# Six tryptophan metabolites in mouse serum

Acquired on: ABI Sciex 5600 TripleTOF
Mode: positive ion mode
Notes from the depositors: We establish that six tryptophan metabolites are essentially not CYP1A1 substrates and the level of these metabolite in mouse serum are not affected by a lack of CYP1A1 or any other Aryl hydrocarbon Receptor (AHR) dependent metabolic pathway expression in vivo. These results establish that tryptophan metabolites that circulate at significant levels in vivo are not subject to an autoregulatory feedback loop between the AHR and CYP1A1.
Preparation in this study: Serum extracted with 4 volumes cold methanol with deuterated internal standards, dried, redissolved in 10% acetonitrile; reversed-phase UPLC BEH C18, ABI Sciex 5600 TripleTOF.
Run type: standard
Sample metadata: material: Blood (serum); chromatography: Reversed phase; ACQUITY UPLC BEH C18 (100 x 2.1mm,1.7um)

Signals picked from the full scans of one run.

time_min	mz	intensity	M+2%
1.47	79.0207	3.7e4	-
1.47	63.9975	1.1e4	-
1.47	195.9484	1.9e3	-
1.47	61.0105	1.6e3	-
1.47	101.0032	1.5e3	-
1.47	62.9895	1.5e3	-
1.51	178.9452	1.8e3	-
1.69	141.9582	2.0e3	-
4.40	195.0814	9.3e3	1
4.71	305.1577	1.4e3	-
5.96	169.1194	5.5e3	-
5.96	111.1160	2.8e3	-
7.30	180.0956	4.0e3	-
7.38	149.0446	7.4e3	-
7.38	321.1307	2.8e3	-
7.64	185.1146	5.1e3	-
10.02	213.1095	1.6e4	2
10.15	54.0085	7.6e3	-
10.15	211.1326	3.2e3	-
10.15	233.1143	2.8e3	-
10.19	246.2423	2.9e3	-
10.32	226.1792	1.7e3	-
10.32	266.1724	1.6e3	-
10.45	277.0405	2.3e4	-
10.45	279.0374	8.8e3	-
10.45	299.0224	5.9e3	-
10.49	319.1607	4.4e3	-
10.79	158.9610	1.8e3	-
11.70	250.1775	4.2e3	-
11.70	228.1954	2.6e3	-
12.00	223.0633	7.4e3	-
12.09	274.2740	2.0e4	-
12.22	309.1304	9.6e3	-
12.26	353.1565	4.1e3	-
12.26	245.0778	1.3e3	-
12.30	397.1823	6.3e3	-
12.35	441.2092	3.1e3	-
12.35	485.2342	1.9e3	-
12.43	409.1623	2.9e3	-
12.43	432.2375	1.8e3	-
